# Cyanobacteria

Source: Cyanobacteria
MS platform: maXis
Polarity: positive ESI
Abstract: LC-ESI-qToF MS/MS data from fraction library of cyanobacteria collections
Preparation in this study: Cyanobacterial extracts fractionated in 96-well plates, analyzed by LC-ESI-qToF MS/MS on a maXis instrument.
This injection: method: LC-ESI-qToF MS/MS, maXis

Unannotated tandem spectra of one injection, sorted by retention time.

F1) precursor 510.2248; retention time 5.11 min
peak_mz	Int.
259.136	9
285.187	11
392.735	10
436.259	100
437.265	22
438.256	28
450.237	9
503.226	11
507.328	25
508.273	29

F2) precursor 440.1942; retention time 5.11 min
peak_mz	Int.
121.065	14
131.049	13
148.076	19
149.060	15
184.050	23
202.061	11
390.220	10
408.228	100
409.230	26
410.225	47

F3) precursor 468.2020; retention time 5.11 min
peak_mz	Int.
137.134	7
141.066	6
181.050	6
215.057	6
272.195	6
405.174	6
442.753	6
451.246	8
466.267	100
466.327	8

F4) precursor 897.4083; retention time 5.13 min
peak_mz	Int.
462.236	59
571.339	42
632.119	38
758.723	39
838.250	45
849.121	41
865.499	100
865.603	42
866.510	80
894.653	40

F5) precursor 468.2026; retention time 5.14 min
peak_mz	Int.
121.105	11
177.130	11
227.177	10
243.182	10
260.174	12
331.161	9
337.195	10
390.294	19
409.313	11
466.267	100

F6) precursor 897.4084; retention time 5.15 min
peak_mz	Int.
458.264	37
688.408	31
702.395	26
782.465	34
783.477	25
784.482	32
865.499	100
866.511	57
867.499	35
897.402	23

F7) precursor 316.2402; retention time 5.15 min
peak_mz	Int.
106.085	100
117.068	9
134.077	14
209.125	10
227.144	10
255.229	53
256.230	13
268.035	11
298.271	25
299.273	17

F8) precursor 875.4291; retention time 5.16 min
peak_mz	Int.
196.132	100
197.136	15
210.147	59
211.152	12
311.199	9
312.200	6
666.405	77
667.412	27
668.407	11
680.430	8

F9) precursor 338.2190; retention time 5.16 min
peak_mz	Int.
160.129	65
235.105	53
240.068	55
241.074	53
258.280	66
276.121	53
335.698	69
336.191	63
336.221	64
336.251	100

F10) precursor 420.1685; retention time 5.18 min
peak_mz	Int.
133.100	81
137.057	68
185.117	66
201.174	64
249.185	63
264.324	77
277.223	100
337.191	62
350.916	62
400.800	89

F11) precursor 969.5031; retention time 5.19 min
peak_mz	Int.
134.103	30
317.189	44
338.072	33
372.118	32
430.270	100
432.284	32
666.372	35
897.504	38
897.544	40
898.538	53

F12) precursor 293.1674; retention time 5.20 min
peak_mz	Int.
160.129	100
165.122	25
175.151	22
214.129	24
226.948	24
251.073	24
273.216	33
277.306	29
283.148	24
291.195	47
